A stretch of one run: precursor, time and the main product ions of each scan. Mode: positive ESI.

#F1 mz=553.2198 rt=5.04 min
m/z, intensité
553.2156, 999
105.0323, 102
177.0895, 72
537.2455, 63
538.2471, 29
111.0431, 28
123.0437, 25
359.1219, 24
106.0355, 17
281.0533, 16

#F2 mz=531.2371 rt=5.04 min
m/z, intensité
177.0899, 999
273.1681, 506
105.0327, 168
274.1730, 132
111.0434, 115
178.0937, 89
123.0426, 71
513.2146, 48
377.1953, 41

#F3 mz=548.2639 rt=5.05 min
m/z, intensité
177.0900, 999
273.1685, 357
513.2194, 138
178.0925, 128
105.0325, 114
274.1744, 63
377.1929, 61
514.2153, 59
531.2313, 49
111.0436, 43

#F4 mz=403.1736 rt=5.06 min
m/z, intensité
403.1716, 999
401.2161, 143
201.1102, 54
177.0898, 14
111.0423, 13
202.1164, 12
345.1326, 12
101.0585, 10
273.1708, 10
255.1621, 9

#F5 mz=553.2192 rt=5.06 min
m/z, intensité
553.2154, 999
105.0326, 282
401.2141, 272
317.1955, 193
273.1656, 180
402.2142, 156
111.0440, 133
535.3105, 133
551.2026, 116
177.0875, 111

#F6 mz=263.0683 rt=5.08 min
m/z, intensité
261.1091, 999
91.0570, 92
263.0653, 89
159.1239, 83
174.0731, 80
201.0805, 77
189.0394, 71
145.0349, 68
197.0106, 68
225.1429, 68

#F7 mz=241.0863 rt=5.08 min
m/z, intensité
105.0325, 999
163.0730, 132
106.0350, 130
149.0586, 72
239.1051, 72
232.0927, 65
164.0782, 62
143.1115, 60
195.1231, 60
203.1409, 60

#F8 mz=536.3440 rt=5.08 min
m/z, intensité
501.3045, 999
415.2295, 590
502.3066, 355
111.0435, 240
519.3135, 223
416.2367, 195
129.0532, 168
215.1266, 162
101.0597, 111
287.1814, 102

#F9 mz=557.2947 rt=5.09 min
m/z, intensité
555.2379, 999
495.2169, 177
365.1332, 160
131.0840, 125
523.3591, 115
117.0681, 88
417.2254, 83
539.3414, 83
165.1257, 81
170.1062, 74

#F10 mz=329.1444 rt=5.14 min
m/z, intensité
329.1405, 999
191.1786, 288
275.0782, 117
257.0674, 89
268.2636, 87
149.0575, 86
297.2395, 85
135.1160, 81
153.1258, 80
265.1189, 76

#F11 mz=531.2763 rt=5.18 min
m/z, intensité
119.0850, 999
531.2709, 169
397.2047, 159
133.0626, 145
243.1036, 124
263.1237, 118
401.2189, 111
329.1427, 97
217.1195, 89
264.1302, 85

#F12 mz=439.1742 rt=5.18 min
m/z, intensité
439.1715, 999
201.0495, 36
236.0945, 32
344.0919, 32
401.0850, 26
401.2195, 26
160.9650, 19
421.2596, 19
115.9554, 18
170.9838, 18

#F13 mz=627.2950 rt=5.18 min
m/z, intensité
420.1902, 999
428.1765, 553
420.6915, 533
428.6770, 243
625.3163, 228
429.1755, 225
320.1367, 180
421.1917, 175
229.0885, 167
228.0697, 140

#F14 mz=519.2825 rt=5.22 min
m/z, intensité
301.1633, 999
273.1685, 618
401.2148, 429
201.1100, 220
101.0591, 185
501.2664, 184
111.0436, 140
302.1666, 131
402.2190, 123
377.1930, 81

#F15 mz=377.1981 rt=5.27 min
m/z, intensité
377.1952, 999
177.0900, 406
105.0317, 140
191.1788, 83
157.1201, 79
201.1095, 53
135.1154, 51
123.0460, 36
192.1810, 33
158.1262, 31

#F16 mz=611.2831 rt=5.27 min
m/z, intensité
414.1794, 999
414.6803, 497
177.0896, 164
415.1816, 130
275.0786, 122
379.1043, 109
105.0326, 89
361.0935, 75
226.0845, 63
345.0977, 59

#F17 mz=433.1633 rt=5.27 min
m/z, intensité
433.1595, 999
119.0855, 90
431.2386, 87
268.1693, 73
127.1084, 71
191.1802, 71
277.0119, 71
417.2253, 71
105.0697, 68
242.1119, 68

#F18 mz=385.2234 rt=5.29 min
m/z, intensité
385.2196, 999
185.1155, 184
273.1656, 159
201.1102, 128
273.0242, 76
383.2561, 76
293.1463, 62
152.0639, 58
369.1634, 58
210.0992, 56

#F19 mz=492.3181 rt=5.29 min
m/z, intensité
385.2206, 999
201.1089, 373
417.2087, 220
111.0447, 190
257.1744, 177
473.2720, 171
155.0692, 169
245.1311, 120
345.2273, 106
177.0908, 104

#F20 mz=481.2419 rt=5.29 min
m/z, intensité
481.2387, 999
479.1585, 121
177.0911, 117
379.1028, 80
417.1932, 80
105.0696, 70
479.2612, 68
449.1310, 66
479.2917, 58
404.6870, 56

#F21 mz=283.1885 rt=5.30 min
m/z, intensité
283.1857, 999
252.2668, 50
264.2679, 40
130.1319, 19
211.2033, 18
221.1335, 18
259.0921, 17
207.1015, 17
222.0954, 16
141.0662, 15

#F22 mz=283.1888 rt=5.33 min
m/z, intensité
283.1862, 999
195.0770, 38
141.0207, 37
177.0892, 33
264.2677, 32
107.0824, 25
115.0746, 25
229.0886, 25
250.0965, 25
275.0791, 21

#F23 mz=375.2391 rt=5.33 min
m/z, intensité
157.1212, 999
273.1690, 253
177.0886, 89
111.0416, 84
149.0593, 84
193.0788, 82
158.1260, 80
226.1106, 72
106.0337, 63
135.0490, 63

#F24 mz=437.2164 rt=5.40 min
m/z, intensité
437.2141, 999
105.0337, 25
435.1900, 19
177.0886, 15
434.1827, 14
418.2451, 13
149.0239, 11
123.0440, 10
314.1616, 9
160.9877, 9

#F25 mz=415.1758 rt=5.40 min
m/z, intensité
177.0899, 999
105.0328, 361
149.0232, 254
178.0935, 164
401.2154, 139
221.0796, 125
215.1247, 68
201.1099, 66
274.1728, 66
415.1733, 64

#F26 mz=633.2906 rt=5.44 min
m/z, intensité
633.2886, 999
365.1340, 411
289.1395, 396
366.1344, 124
337.1020, 113
193.0850, 99
299.2551, 76
290.1425, 72
121.0295, 58
194.0883, 54

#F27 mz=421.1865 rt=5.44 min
m/z, intensité
273.1682, 999
418.1896, 362
421.1812, 240
419.2736, 217
419.1919, 166
402.2142, 154
111.0437, 147
274.1690, 143
201.1099, 141
401.2202, 111

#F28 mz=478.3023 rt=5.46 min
m/z, intensité
273.1682, 999
243.1567, 981
401.2152, 354
111.0428, 225
443.2587, 210
101.0587, 172
244.1622, 167
461.2717, 144
261.1668, 104
274.1707, 99

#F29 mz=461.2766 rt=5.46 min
m/z, intensité
243.1576, 999
273.1679, 808
201.1116, 307
244.1582, 230
443.2668, 211
401.2149, 207
171.0979, 164
111.0445, 152
183.1028, 100
402.2195, 97

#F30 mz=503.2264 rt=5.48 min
m/z, intensité
503.2231, 999
365.1645, 111
407.7089, 66
163.0717, 62
329.6532, 62
367.2299, 62
401.2195, 62
184.0730, 59
195.0983, 59
393.1801, 59

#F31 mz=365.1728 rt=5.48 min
m/z, intensité
365.1716, 999
257.0692, 139
275.0789, 131
111.0432, 66
185.0120, 41
201.1117, 37
276.0815, 31
203.0208, 31
229.0918, 28
241.0718, 27

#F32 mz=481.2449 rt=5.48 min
m/z, intensité
177.0903, 999
377.1956, 579
273.1690, 427
105.0322, 365
263.1262, 357
178.0947, 254
159.0996, 248
201.1106, 243
305.1378, 155
359.2087, 136

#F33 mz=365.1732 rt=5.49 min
m/z, intensité
365.1717, 999
275.0787, 169
257.0682, 95
111.0442, 55
201.1113, 33
129.0521, 31
129.0217, 29
203.0201, 26
276.0825, 25
185.0094, 24

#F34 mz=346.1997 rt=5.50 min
m/z, intensité
201.1109, 999
273.1679, 382
228.1344, 343
237.1399, 250
111.0431, 241
128.0816, 156
129.0532, 143
202.1147, 92
183.1010, 84
101.0587, 81

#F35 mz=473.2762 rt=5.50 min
m/z, intensité
473.2740, 999
177.0899, 730
401.2173, 239
471.2584, 183
105.0325, 153
201.1119, 145
101.0590, 140
402.2187, 137
471.2087, 118
111.0404, 115

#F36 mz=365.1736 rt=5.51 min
m/z, intensité
365.1712, 999
275.0790, 166
257.0668, 117
185.0119, 55
129.0525, 42
111.0422, 39
241.0680, 38
201.1110, 34
101.0595, 30
129.0221, 25

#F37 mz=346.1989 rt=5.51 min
m/z, intensité
201.1109, 999
111.0435, 528
164.0787, 462
237.1401, 330
228.1343, 286
129.0515, 254
273.1703, 210
128.0830, 207
274.1702, 192
165.0848, 182

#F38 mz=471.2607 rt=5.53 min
m/z, intensité
471.2581, 999
401.2154, 841
201.1106, 217
402.2202, 175
255.1595, 123
111.0432, 98
273.1681, 86
469.2784, 82
271.1499, 75
101.0588, 70

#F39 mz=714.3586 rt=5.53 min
m/z, intensité
111.0423, 999
441.2078, 953
273.1688, 674
711.3620, 571
101.0590, 519
495.2563, 435
442.2097, 428
201.1108, 415
496.2575, 396
129.0536, 357

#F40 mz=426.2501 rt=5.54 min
m/z, intensité
191.1056, 999
177.0902, 240
119.0483, 239
192.1081, 131
273.1678, 119
391.2085, 77
201.1127, 53
215.1265, 49
105.0328, 46

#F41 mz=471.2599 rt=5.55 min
m/z, intensité
401.2145, 999
255.1580, 933
273.1678, 858
201.1116, 451
455.2603, 231
402.2201, 181
165.0903, 166
183.1008, 155
111.0425, 138
256.1612, 125

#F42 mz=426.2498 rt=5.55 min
m/z, intensité
191.1054, 999
177.0897, 404
119.0479, 208
192.1107, 170
273.1705, 152
391.2088, 132
424.2045, 101
105.0321, 88
201.1103, 83
341.1314, 78

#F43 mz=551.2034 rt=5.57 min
m/z, intensité
551.2006, 999
177.0897, 111
105.0325, 91
319.1897, 69
359.1818, 63
548.3577, 59
549.3926, 59
533.3451, 54
359.6530, 52
141.1135, 50

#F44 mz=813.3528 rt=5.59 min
m/z, intensité
813.3492, 999
251.1751, 143
417.1906, 120
732.3484, 93
143.0847, 83
105.0668, 78
453.2207, 78
549.1727, 78
195.1100, 67
619.2228, 67

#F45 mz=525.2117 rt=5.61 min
m/z, intensité
525.2083, 999
377.1943, 457
105.0318, 118
177.0903, 103
107.0851, 57
523.2449, 57
163.0781, 56
410.7973, 53
273.1678, 50
333.2077, 50

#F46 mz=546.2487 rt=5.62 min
m/z, intensité
377.1939, 999
177.0902, 265
378.1971, 254
105.0327, 160
273.1680, 150
129.0898, 130
401.2143, 130
529.2170, 129
329.1942, 123
335.1252, 82

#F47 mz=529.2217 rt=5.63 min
m/z, intensité
377.1942, 999
177.0890, 289
378.1988, 239
105.0329, 145
335.1230, 102
379.2050, 97
526.2097, 84
527.2129, 80
178.0929, 56
207.0769, 55

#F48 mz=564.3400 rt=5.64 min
m/z, intensité
273.1692, 999
129.0898, 653
329.1949, 637
401.2150, 629
111.0426, 313
473.2719, 269
529.3000, 233
547.3089, 216
201.1124, 175
402.2183, 171

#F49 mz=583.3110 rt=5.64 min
m/z, intensité
583.3078, 999
261.1092, 28
111.0437, 26
569.3260, 24
149.0609, 23
403.2213, 22
274.1684, 21
342.1690, 20
475.2763, 19
581.2982, 19

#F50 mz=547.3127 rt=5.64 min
m/z, intensité
129.0897, 999
545.2322, 903
329.1947, 802
273.1687, 769
377.1941, 719
401.2123, 664
330.1985, 556
529.2982, 414
473.2816, 326
177.0905, 276

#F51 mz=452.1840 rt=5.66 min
m/z, intensité
177.0902, 999
105.0324, 239
178.0930, 136
123.0442, 77

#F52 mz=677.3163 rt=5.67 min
m/z, intensité
365.1354, 999
337.1026, 688
677.3167, 477
338.1043, 215
351.1157, 215
366.1375, 163
332.1777, 126
163.0704, 118
195.1010, 100
455.1429, 100

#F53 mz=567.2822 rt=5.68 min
m/z, intensité
149.0587, 999
349.1638, 640
273.1689, 546
401.2153, 415
177.0887, 289
105.0327, 239
245.1350, 196
201.1097, 174
274.1727, 162
549.2714, 162

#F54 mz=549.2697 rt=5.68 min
m/z, intensité
549.2650, 999
546.2360, 688
547.2371, 234
547.2916, 136
547.3492, 113
227.1204, 72
377.1975, 65
228.1644, 63
156.1008, 55
378.2028, 45

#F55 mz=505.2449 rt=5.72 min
m/z, intensité
505.2397, 999
377.1951, 446
177.0895, 196
105.0326, 133
378.1980, 123
178.0941, 46
111.0453, 45
383.2067, 30
183.1014, 30
291.1577, 22

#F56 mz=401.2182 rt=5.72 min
m/z, intensité
401.2150, 999
201.1099, 290
296.2927, 144
111.0428, 106
183.0999, 98
273.1690, 68
202.1106, 64
255.1599, 55
281.1017, 45
399.3151, 45

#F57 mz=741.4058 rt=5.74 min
m/z, intensité
741.4022, 999
739.3125, 109
702.4117, 71
655.3045, 69
670.3373, 69
721.4697, 69
738.4716, 67
199.0725, 63
739.3451, 63
669.3391, 59

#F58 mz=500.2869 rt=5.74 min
m/z, intensité
497.2697, 999
498.2734, 555
177.0903, 123
363.1836, 49
485.3217, 45

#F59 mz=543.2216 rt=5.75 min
m/z, intensité
543.2191, 999
177.0891, 93
201.1104, 44
541.2966, 36
377.1929, 36
178.0926, 34
105.0324, 31
123.0426, 19
401.2083, 16
378.1999, 14

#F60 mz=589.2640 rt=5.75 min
m/z, intensité
589.2609, 999
587.2799, 220
105.0315, 80
177.0908, 46
377.1940, 45
586.3129, 41
553.3581, 35
587.3593, 29
585.3119, 28
316.1881, 28

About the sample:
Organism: Homo sapiens
Acquired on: maXis
Study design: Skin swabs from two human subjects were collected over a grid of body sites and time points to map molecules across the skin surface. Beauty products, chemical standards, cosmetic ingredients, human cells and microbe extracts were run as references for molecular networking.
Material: skin swab
Study: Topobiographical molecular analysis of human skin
